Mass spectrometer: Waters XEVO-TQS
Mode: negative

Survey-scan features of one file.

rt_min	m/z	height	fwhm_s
1.89	58.442	2.9e6	33
1.89	425.272	2.5e6	16
1.93	151.149	3.0e6	11
1.93	147.115	2.0e6	35
1.98	209.472	1.8e6	21
1.98	146.923	1.5e6	33
1.98	150.765	1.0e6	16
2.02	425.400	1.6e6	21
2.02	425.208	1.5e6	13
2.11	157.103	1.8e6	22
2.11	248.844	1.2e6	38
2.15	135.143	4.2e6	17
2.15	134.951	3.8e6	17
2.15	135.079	3.5e6	14
2.15	134.823	2.9e6	38
2.15	217.731	1.2e6	17
2.20	116.384	1.4e6	20
2.20	223.044	1.3e6	13
2.20	217.667	1.2e6	22
2.20	231.687	1.2e6	20
2.20	223.172	1.1e6	18
2.24	135.207	2.7e6	30
2.24	135.271	2.0e6	20
2.24	231.751	1.9e6	27
2.24	248.972	1.3e6	25
2.24	146.731	1.2e6	22
2.24	216.322	9.5e5	20
2.30	187.385	1.8e6	22
2.30	170.804	1.6e6	22
2.30	287.383	1.5e6	17
2.35	214.658	3.8e6	14
2.35	236.681	2.4e6	62
2.35	231.879	2.2e6	59
2.35	249.100	1.3e6	20
2.39	188.025	2.6e6	27
2.39	187.641	2.4e6	25
2.39	119.137	2.4e6	25
2.39	136.296	1.8e6	17
2.39	298.778	1.2e6	25
2.39	197.821	9.8e5	22
2.39	60.107	9.7e5	38
2.43	315.039	1.4e6	13
2.43	128.101	1.3e6	18
2.43	187.257	1.1e6	25
2.43	189.498	1.1e6	25
2.48	136.744	1.4e6	50
2.52	161.008	4.3e6	16
2.52	161.072	3.9e6	13
2.52	164.786	3.4e6	16
2.52	160.368	3.2e6	13
2.52	162.417	3.1e6	13
2.52	161.136	2.8e6	16
2.52	189.818	2.6e6	11
2.52	126.180	2.6e6	45
2.52	187.833	1.7e6	22
2.52	231.623	1.1e6	24
2.52	172.916	7.9e5	29
2.57	189.946	3.2e6	13
2.57	188.089	3.0e6	24
2.57	187.769	2.9e6	18
2.57	125.476	2.7e6	42
2.57	187.897	2.7e6	27
2.57	189.882	2.6e6	22
2.57	126.244	2.0e6	75
2.57	218.115	1.9e6	40
2.57	189.754	1.8e6	18
2.57	187.705	1.6e6	35
2.61	223.557	3.7e6	29
2.61	221.892	3.4e6	34
2.61	221.828	2.4e6	32
2.61	225.925	1.8e6	32
2.61	127.717	1.4e6	45
2.61	212.289	1.4e6	37
2.61	255.502	1.4e6	50
2.61	203.134	1.4e6	27
2.65	203.454	3.3e6	29
2.65	206.079	3.2e6	29
2.65	202.942	1.9e6	21
2.65	232.135	1.9e6	32
2.65	127.588	1.7e6	32
2.65	236.489	1.4e6	29
2.70	204.030	4.0e6	21
2.70	225.989	3.6e6	18
2.70	123.491	3.3e6	47
2.70	213.121	3.0e6	26
2.70	226.053	3.0e6	29
2.70	204.159	3.0e6	24
2.70	221.764	2.9e6	40
2.70	283.350	2.7e6	18
2.70	124.259	2.5e6	45
2.70	314.782	2.2e6	24
2.70	225.605	2.1e6	26
2.70	125.348	2.0e6	29
2.70	123.363	2.0e6	64
2.70	204.287	1.9e6	24
2.70	235.336	1.7e6	34
2.70	205.375	1.6e6	24
2.70	207.808	1.6e6	13
2.70	214.274	1.6e6	49
2.70	303.900	1.6e6	16
2.70	207.872	1.1e6	21
2.74	200.894	4.3e6	50
2.74	205.631	4.2e6	18
2.74	212.481	4.1e6	24
2.74	205.503	4.0e6	26
2.74	223.749	4.0e6	26
2.74	223.685	3.9e6	21
2.74	224.069	3.9e6	16
2.74	205.823	3.9e6	26
2.74	223.365	3.8e6	24
2.74	206.015	3.8e6	18
2.74	223.429	3.8e6	26
2.74	203.646	3.7e6	18
2.74	212.929	3.7e6	29
2.74	203.582	3.6e6	18
2.74	224.005	3.6e6	18
2.74	200.958	3.6e6	42
2.74	221.636	3.5e6	32
2.74	123.427	3.5e6	26
2.74	223.493	3.4e6	42
2.74	223.301	3.3e6	11
2.74	205.951	3.3e6	32
2.74	224.133	3.2e6	11
2.74	205.567	3.1e6	24
2.74	221.572	3.1e6	21
2.74	212.353	3.0e6	16
2.74	214.338	3.0e6	21
2.74	225.733	2.9e6	18
2.74	234.504	2.9e6	47
2.74	203.390	2.8e6	24
2.74	212.417	2.8e6	29
2.74	221.700	2.8e6	32
2.74	236.809	2.7e6	32
2.74	225.669	2.6e6	21
2.74	237.001	2.5e6	42
2.74	222.020	2.5e6	21
2.74	225.541	2.5e6	24
2.74	205.439	2.4e6	18
2.74	221.380	2.3e6	29
2.74	203.326	2.3e6	51
2.74	314.270	2.2e6	32
2.74	231.943	2.1e6	21
2.74	217.795	2.1e6	24
2.74	136.808	2.1e6	40
2.74	314.910	2.0e6	21
2.74	222.084	2.0e6	24
2.74	236.553	1.9e6	32
2.74	314.718	1.8e6	40
2.74	314.462	1.7e6	40
2.74	222.148	1.6e6	34
2.74	303.772	1.4e6	16
2.74	202.046	1.4e6	42
2.74	218.563	1.3e6	29
2.74	226.117	1.3e6	42
2.74	312.734	1.2e6	21
2.74	203.198	1.2e6	50
2.74	314.398	1.2e6	40
2.79	200.829	4.3e6	37
2.79	125.604	4.3e6	40
2.79	203.774	4.1e6	21
2.79	134.567	4.0e6	26
2.79	215.170	4.0e6	21
2.79	124.195	4.0e6	45
2.79	123.555	4.0e6	47
2.79	201.022	3.9e6	29
2.79	132.646	3.6e6	21
2.79	215.234	3.4e6	13
2.79	221.508	3.3e6	24
2.79	213.185	3.2e6	29
2.79	225.477	3.1e6	21
2.79	133.158	3.1e6	16
2.79	221.444	3.0e6	29
2.79	237.129	2.9e6	34
2.79	125.412	2.8e6	54
2.79	221.956	2.8e6	24
2.79	114.400	2.6e6	26
2.79	314.847	2.4e6	26
2.79	218.051	2.4e6	34
2.79	217.539	2.1e6	26
2.79	221.316	1.9e6	45
2.79	174.901	1.9e6	24
2.79	203.006	1.8e6	34
2.79	303.451	1.8e6	16
2.79	156.655	1.4e6	18
2.79	312.478	1.2e6	16
2.79	201.854	1.1e6	29
2.79	215.298	1.0e6	21
2.79	201.982	9.7e5	11
2.83	201.086	3.7e6	34
2.83	283.094	2.4e6	37
2.83	202.878	2.1e6	24
2.83	136.616	2.0e6	47
2.83	202.174	1.9e6	29
2.83	314.590	1.7e6	29
2.83	156.783	1.7e6	41
2.83	203.070	1.5e6	49
2.83	374.573	1.4e6	16
2.83	202.110	1.4e6	16
2.83	232.199	1.3e6	16
2.87	200.765	4.1e6	29
